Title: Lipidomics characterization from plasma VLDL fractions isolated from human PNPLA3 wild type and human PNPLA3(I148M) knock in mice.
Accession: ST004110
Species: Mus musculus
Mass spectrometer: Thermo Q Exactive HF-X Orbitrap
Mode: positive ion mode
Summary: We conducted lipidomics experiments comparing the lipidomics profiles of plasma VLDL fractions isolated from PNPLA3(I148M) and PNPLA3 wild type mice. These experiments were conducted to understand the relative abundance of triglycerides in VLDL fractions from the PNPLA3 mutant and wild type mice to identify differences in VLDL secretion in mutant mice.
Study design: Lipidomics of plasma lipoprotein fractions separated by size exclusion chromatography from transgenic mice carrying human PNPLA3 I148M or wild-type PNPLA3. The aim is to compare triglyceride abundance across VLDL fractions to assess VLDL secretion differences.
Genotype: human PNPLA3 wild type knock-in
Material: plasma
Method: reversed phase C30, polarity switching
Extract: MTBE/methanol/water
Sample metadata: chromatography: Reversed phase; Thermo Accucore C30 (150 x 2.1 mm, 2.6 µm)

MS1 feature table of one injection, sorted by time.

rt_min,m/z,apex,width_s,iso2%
25.36,295.2129,4.5e5,14,-
25.36,288.9219,4.4e5,7,-
25.36,219.1605,4.1e5,13,-
25.36,381.2238,3.7e5,6,-
25.36,280.1764,3.6e5,14,-
25.36,274.1508,3.6e5,8,-
25.36,296.1332,3.6e5,6,-
25.36,249.1337,3.5e5,10,-
25.36,363.2135,3.3e5,10,-
25.36,305.1970,3.1e5,7,-
25.36,335.1820,3.1e5,9,-
25.36,335.1443,2.9e5,7,-
25.36,241.1294,2.9e5,30,-
25.36,212.1144,2.8e5,4,-
25.36,383.2152,2.8e5,7,-
25.36,276.1452,2.8e5,7,-
25.36,392.9939,2.8e5,8,-
25.36,457.2772,2.5e5,155,-
25.36,342.1879,2.5e5,9,-
25.36,264.1450,2.5e5,15,-
25.36,232.1546,2.4e5,144,-
25.36,343.2090,2.4e5,10,-
25.36,291.2178,2.4e5,26,-
25.36,266.1237,2.4e5,9,-
25.36,289.2385,2.4e5,14,-
25.36,435.2085,2.4e5,4,-
25.36,296.2078,2.3e5,14,-
25.36,266.1610,2.3e5,14,-
25.36,272.1353,2.3e5,8,-
25.36,224.7739,2.2e5,57,-
25.36,333.1661,1.9e5,10,-
25.36,352.1718,1.7e5,4,-
25.36,252.1085,1.7e5,13,-
25.38,455.2355,4.9e5,8,-
25.38,303.1565,4.8e5,7,-
25.38,395.2152,4.7e5,7,-
25.38,277.1405,4.5e5,163,-
25.38,345.2397,4.4e5,11,-
25.38,248.1506,4.4e5,11,-
25.38,439.2043,4.2e5,6,-
